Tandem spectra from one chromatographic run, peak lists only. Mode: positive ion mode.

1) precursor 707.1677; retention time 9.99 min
mass & RA % \\
223.0640 & 4 \\
287.0082 & 2 \\
299.0663 & 3 \\
301.0605 & 2 \\
355.0704 & 7 \\
356.0691 & 3 \\
357.0677 & 8 \\
358.0699 & 3 \\
359.0289 & 3 \\
361.0288 & 3 \\
371.1014 & 2 \\
373.0982 & 2 \\
431.0862 & 2 \\
707.1686 & 100 \\

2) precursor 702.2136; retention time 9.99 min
mass & RA % \\
223.0638 & 51 \\
225.0434 & 20 \\
266.9985 & 16 \\
281.0513 & 18 \\
285.0094 & 32 \\
299.0630 & 56 \\
300.0640 & 17 \\
341.0173 & 20 \\
355.0695 & 100 \\
356.0706 & 33 \\
357.0682 & 28 \\
359.0286 & 47 \\
371.1009 & 30 \\
429.0892 & 28 \\

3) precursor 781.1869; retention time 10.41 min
mass & RA % \\
223.0611 & 6 \\
297.0827 & 3 \\
299.0600 & 8 \\
300.0656 & 4 \\
301.0634 & 4 \\
355.0687 & 16 \\
356.0715 & 5 \\
357.0684 & 10 \\
359.0306 & 4 \\
360.0280 & 4 \\
361.0305 & 4 \\
430.0930 & 4 \\
431.0879 & 7 \\
781.1883 & 100 \\

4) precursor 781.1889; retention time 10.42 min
mass & RA % \\
223.0636 & 6 \\
285.0103 & 6 \\
299.0597 & 8 \\
300.0637 & 4 \\
301.0608 & 4 \\
355.0704 & 14 \\
356.0697 & 9 \\
357.0686 & 13 \\
358.0688 & 5 \\
359.0280 & 9 \\
361.0256 & 5 \\
371.1010 & 4 \\
431.0904 & 4 \\
781.1873 & 100 \\

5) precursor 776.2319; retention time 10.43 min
mass & RA % \\
223.0634 & 29 \\
225.0454 & 10 \\
281.0503 & 14 \\
285.0104 & 17 \\
297.0801 & 12 \\
299.0618 & 37 \\
355.0694 & 100 \\
356.0702 & 28 \\
357.0674 & 19 \\
359.0284 & 36 \\
360.0290 & 13 \\
371.1013 & 38 \\
372.1048 & 10 \\
429.0876 & 22 \\

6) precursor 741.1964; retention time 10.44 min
mass & RA % \\
147.0658 & 16 \\
149.0444 & 27 \\
167.0553 & 23 \\
225.0427 & 23 \\
239.0945 & 36 \\
281.0508 & 38 \\
299.0623 & 100 \\
300.0618 & 26 \\
341.0180 & 19 \\
355.0707 & 24 \\
359.0283 & 65 \\
360.0316 & 20 \\
415.0363 & 32 \\
429.0877 & 13 \\

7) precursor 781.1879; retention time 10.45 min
mass & RA % \\
223.0624 & 7 \\
299.0631 & 10 \\
300.0632 & 5 \\
301.0612 & 7 \\
355.0701 & 12 \\
356.0692 & 13 \\
357.0677 & 15 \\
359.0292 & 5 \\
360.0290 & 4 \\
361.0274 & 5 \\
371.1024 & 5 \\
373.1029 & 5 \\
431.0844 & 5 \\
781.1868 & 100 \\

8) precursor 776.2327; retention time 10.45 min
mass & RA % \\
223.0631 & 32 \\
225.0416 & 12 \\
281.0519 & 15 \\
285.0091 & 18 \\
299.0612 & 49 \\
300.0619 & 12 \\
341.0189 & 11 \\
355.0695 & 100 \\
356.0706 & 34 \\
357.0696 & 19 \\
359.0288 & 39 \\
360.0302 & 14 \\
371.0998 & 26 \\
429.0888 & 20 \\

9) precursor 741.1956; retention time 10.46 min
mass & RA % \\
147.0647 & 14 \\
149.0437 & 30 \\
167.0551 & 39 \\
221.0831 & 18 \\
225.0435 & 25 \\
239.0935 & 30 \\
281.0504 & 35 \\
299.0619 & 100 \\
300.0615 & 21 \\
344.9801 & 16 \\
355.0691 & 18 \\
359.0281 & 44 \\
360.0301 & 16 \\
415.0373 & 21 \\

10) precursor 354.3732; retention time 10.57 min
mass & RA % \\
123.0818 & 8 \\
181.0853 & 7 \\
312.3308 & 14 \\
354.3724 & 100 \\

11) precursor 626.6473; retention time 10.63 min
mass & RA % \\
190.9037 & 10 \\
223.0627 & 7 \\
225.0419 & 6 \\
285.0086 & 5 \\
291.9398 & 5 \\
355.0734 & 7 \\
539.9977 & 5 \\
541.0176 & 16 \\
542.0182 & 7 \\
559.0127 & 6 \\
622.0274 & 9 \\
623.0317 & 100 \\
624.0363 & 82 \\
625.0345 & 13 \\

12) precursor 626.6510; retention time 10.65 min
mass & RA % \\
190.8989 & 13 \\
204.9748 & 6 \\
223.0629 & 6 \\
355.0659 & 7 \\
356.0702 & 6 \\
415.9713 & 7 \\
478.9876 & 7 \\
541.0098 & 12 \\
542.0097 & 7 \\
559.0181 & 8 \\
622.0250 & 7 \\
623.0314 & 98 \\
624.0347 & 100 \\
625.0367 & 10 \\

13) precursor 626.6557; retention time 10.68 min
mass & RA % \\
190.9006 & 9 \\
355.0685 & 12 \\
356.0645 & 7 \\
457.9924 & 6 \\
477.9882 & 6 \\
478.9898 & 6 \\
479.9879 & 5 \\
540.0004 & 6 \\
541.0129 & 19 \\
542.0081 & 7 \\
559.0223 & 6 \\
623.0300 & 100 \\
624.0339 & 76 \\
625.0353 & 12 \\

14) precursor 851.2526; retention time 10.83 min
mass & RA % \\
223.0635 & 19 \\
281.0477 & 11 \\
285.0106 & 11 \\
299.0629 & 33 \\
341.0161 & 14 \\
355.0697 & 100 \\
356.0710 & 34 \\
357.0677 & 21 \\
359.0285 & 36 \\
371.1011 & 36 \\
372.1041 & 15 \\
373.0896 & 14 \\
429.0880 & 27 \\
445.1205 & 15 \\

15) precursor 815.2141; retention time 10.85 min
mass & RA % \\
149.0447 & 18 \\
221.0826 & 16 \\
239.0942 & 30 \\
281.0515 & 24 \\
285.0104 & 22 \\
299.0612 & 54 \\
300.0618 & 20 \\
355.0721 & 100 \\
356.0717 & 37 \\
357.0682 & 16 \\
359.0284 & 22 \\
415.0371 & 21 \\
416.0340 & 16 \\
429.0906 & 14 \\

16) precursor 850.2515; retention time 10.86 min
mass & RA % \\
223.0630 & 24 \\
281.0509 & 11 \\
285.0093 & 16 \\
299.0621 & 29 \\
300.0609 & 9 \\
355.0700 & 100 \\
356.0700 & 34 \\
357.0679 & 18 \\
359.0288 & 32 \\
360.0304 & 10 \\
371.1013 & 34 \\
372.1011 & 12 \\
429.0894 & 23 \\
445.1189 & 10 \\

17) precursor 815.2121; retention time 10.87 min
mass & RA % \\
149.0441 & 19 \\
167.0552 & 16 \\
221.0846 & 19 \\
225.0441 & 17 \\
239.0951 & 45 \\
281.0518 & 18 \\
285.0099 & 22 \\
299.0602 & 52 \\
300.0625 & 15 \\
355.0699 & 100 \\
356.0704 & 35 \\
357.0672 & 13 \\
359.0304 & 21 \\
415.0366 & 17 \\

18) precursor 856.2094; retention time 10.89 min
mass & RA % \\
223.0629 & 23 \\
225.0575 & 13 \\
299.0679 & 18 \\
301.0589 & 15 \\
355.0712 & 45 \\
356.0699 & 40 \\
357.0693 & 60 \\
358.0666 & 23 \\
359.0282 & 20 \\
360.0346 & 12 \\
361.0293 & 22 \\
372.1003 & 14 \\
373.0988 & 31 \\
856.2076 & 100 \\

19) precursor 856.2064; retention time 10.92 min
mass & RA % \\
223.0617 & 23 \\
225.0650 & 16 \\
285.0074 & 15 \\
299.0665 & 21 \\
300.0673 & 17 \\
343.0165 & 17 \\
355.0699 & 42 \\
356.0719 & 59 \\
357.0688 & 59 \\
358.0674 & 25 \\
361.0243 & 22 \\
373.0981 & 32 \\
431.0924 & 22 \\
856.2068 & 100 \\

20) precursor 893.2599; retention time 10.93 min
mass & RA % \\
167.0558 & 14 \\
223.0647 & 14 \\
239.0954 & 13 \\
281.0491 & 13 \\
285.0088 & 18 \\
299.0602 & 29 \\
355.0708 & 100 \\
356.0738 & 31 \\
357.0681 & 24 \\
359.0270 & 36 \\
360.0316 & 16 \\
371.1013 & 27 \\
415.0382 & 14 \\
429.0904 & 22 \\

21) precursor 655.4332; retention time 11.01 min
mass & RA % \\
207.1014 & 7 \\
253.1081 & 5 \\
445.2660 & 8 \\
460.2973 & 92 \\
461.3014 & 19 \\
462.2898 & 8 \\
655.4306 & 100 \\

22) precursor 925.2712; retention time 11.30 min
mass & RA % \\
223.0641 & 22 \\
297.0809 & 11 \\
299.0615 & 28 \\
355.0698 & 100 \\
356.0707 & 37 \\
357.0686 & 23 \\
359.0289 & 38 \\
360.0284 & 13 \\
371.1020 & 58 \\
372.1004 & 21 \\
373.0957 & 11 \\
429.0892 & 41 \\
430.0889 & 18 \\
445.1195 & 19 \\

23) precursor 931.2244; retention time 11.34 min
mass & RA % \\
223.0629 & 13 \\
299.0599 & 14 \\
300.0598 & 13 \\
355.0689 & 27 \\
356.0652 & 20 \\
357.0654 & 38 \\
358.0695 & 13 \\
359.0342 & 14 \\
359.0626 & 13 \\
361.0250 & 17 \\
372.1001 & 14 \\
431.0902 & 14 \\
929.2245 & 100 \\
931.2274 & 98 \\

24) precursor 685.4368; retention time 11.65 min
mass & RA % \\
685.4364 & 100 \\

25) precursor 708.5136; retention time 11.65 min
mass & RA % \\
123.0419 & 4 \\
439.2017 & 14 \\
495.2659 & 88 \\
496.2726 & 27 \\
497.2761 & 10 \\
551.3305 & 94 \\
552.3334 & 37 \\
553.3293 & 4 \\
607.3911 & 100 \\
608.3945 & 37 \\
609.4001 & 6 \\
663.4550 & 74 \\
664.4608 & 38 \\
665.4573 & 12 \\

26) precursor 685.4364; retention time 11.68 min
mass & RA % \\
685.4362 & 100 \\

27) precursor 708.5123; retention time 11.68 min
mass & RA % \\
439.1982 & 13 \\
495.2672 & 75 \\
496.2709 & 28 \\
497.2742 & 5 \\
551.3297 & 91 \\
552.3336 & 38 \\
553.3325 & 7 \\
607.3918 & 100 \\
608.3954 & 41 \\
609.3961 & 8 \\
663.4539 & 78 \\
664.4578 & 33 \\
665.4610 & 10 \\
708.5021 & 4 \\

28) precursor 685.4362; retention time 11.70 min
mass & RA % \\
685.4362 & 100 \\

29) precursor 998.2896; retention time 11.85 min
mass & RA % \\
167.0556 & 12 \\
223.0652 & 13 \\
285.0101 & 16 \\
299.0597 & 22 \\
300.0628 & 17 \\
355.0708 & 100 \\
356.0720 & 39 \\
357.0691 & 22 \\
359.0285 & 35 \\
361.0226 & 12 \\
371.1015 & 50 \\
372.1045 & 21 \\
429.0907 & 38 \\
445.1186 & 18 \\

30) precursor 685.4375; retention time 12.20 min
mass & RA % \\
80.9479 & 7 \\
90.9778 & 4 \\
162.9994 & 4 \\
205.0419 & 4 \\
216.9262 & 5 \\
226.9490 & 7 \\
482.9732 & 4 \\
683.4351 & 5 \\
685.4337 & 100 \\

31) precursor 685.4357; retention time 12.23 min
mass & RA % \\
132.9843 & 7 \\
175.0338 & 7 \\
205.0426 & 5 \\
216.9242 & 6 \\
267.1266 & 4 \\
269.1388 & 4 \\
295.1526 & 4 \\
683.4319 & 6 \\
683.6473 & 5 \\
685.4362 & 100 \\

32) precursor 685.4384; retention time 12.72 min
mass & RA % \\
90.9757 & 12 \\
158.9636 & 17 \\
176.0691 & 7 \\
184.8876 & 6 \\
184.9786 & 5 \\
190.9671 & 7 \\
226.9534 & 20 \\
397.1920 & 6 \\
683.4467 & 5 \\
685.4401 & 100 \\

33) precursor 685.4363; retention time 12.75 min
mass & RA % \\
90.9771 & 8 \\
135.0007 & 6 \\
148.9831 & 11 \\
156.9883 & 5 \\
158.9653 & 11 \\
175.0345 & 9 \\
216.9222 & 9 \\
217.0805 & 5 \\
226.9491 & 13 \\
261.0699 & 6 \\
267.1170 & 6 \\
343.2259 & 8 \\
411.1986 & 7 \\
685.4374 & 100 \\

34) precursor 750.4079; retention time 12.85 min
mass & RA % \\
90.9756 & 4 \\
158.9646 & 7 \\
162.9973 & 4 \\
216.9237 & 3 \\
226.9545 & 8 \\
282.9769 & 2 \\
298.0342 & 2 \\
653.3212 & 2 \\
709.3810 & 100 \\
710.3838 & 46 \\
711.3824 & 57 \\
712.3813 & 19 \\
713.3931 & 4 \\

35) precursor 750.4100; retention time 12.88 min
mass & RA % \\
90.9764 & 2 \\
158.9629 & 2 \\
162.0494 & 2 \\
216.9202 & 2 \\
226.9536 & 8 \\
242.9248 & 1 \\
693.3500 & 2 \\
695.3638 & 2 \\
709.2896 & 2 \\
709.3810 & 100 \\
710.3844 & 39 \\
711.3832 & 50 \\
712.3843 & 17 \\
713.3927 & 2 \\

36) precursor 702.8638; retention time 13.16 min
mass & RA % \\
90.9752 & 15 \\
158.9644 & 33 \\
216.9267 & 4 \\
226.9514 & 100 \\
362.9327 & 9 \\
644.0081 & 4 \\

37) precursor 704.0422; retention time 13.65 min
mass & RA % \\
498.8063 & 6 \\
602.0220 & 7 \\
622.0263 & 11 \\
644.0098 & 100 \\
645.0128 & 15 \\
646.0103 & 6 \\

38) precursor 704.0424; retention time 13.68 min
mass & RA % \\
84.0827 & 5 \\
602.0177 & 10 \\
622.0361 & 8 \\
644.0095 & 100 \\
645.0174 & 19 \\

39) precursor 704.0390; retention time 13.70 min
mass & RA % \\
602.0395 & 10 \\
622.0236 & 5 \\
644.0085 & 100 \\
645.0151 & 14 \\
685.9816 & 6 \\

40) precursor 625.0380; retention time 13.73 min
mass & RA % \\
331.9543 & 2 \\
351.9603 & 1 \\
393.9710 & 3 \\
413.9779 & 2 \\
415.9728 & 2 \\
455.9883 & 3 \\
475.9947 & 3 \\
477.9905 & 5 \\
540.0060 & 12 \\
541.0101 & 2 \\
558.0167 & 4 \\
622.0289 & 100 \\
623.0312 & 19 \\

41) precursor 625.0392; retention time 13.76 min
mass & RA % \\
331.9535 & 1 \\
351.9594 & 1 \\
393.9713 & 3 \\
413.9771 & 2 \\
415.9729 & 2 \\
455.9868 & 2 \\
475.9931 & 3 \\
477.9899 & 5 \\
540.0062 & 12 \\
541.0095 & 2 \\
558.0166 & 4 \\
622.0286 & 100 \\
623.0319 & 19 \\

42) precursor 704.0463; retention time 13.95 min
mass & RA % \\
582.0175 & 6 \\
602.0202 & 9 \\
644.0103 & 100 \\
645.0129 & 17 \\
646.0228 & 7 \\

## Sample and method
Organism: Homo sapiens
Mass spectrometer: maXis
Clinical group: HIV-, Never MDD
Material: blood plasma
Project: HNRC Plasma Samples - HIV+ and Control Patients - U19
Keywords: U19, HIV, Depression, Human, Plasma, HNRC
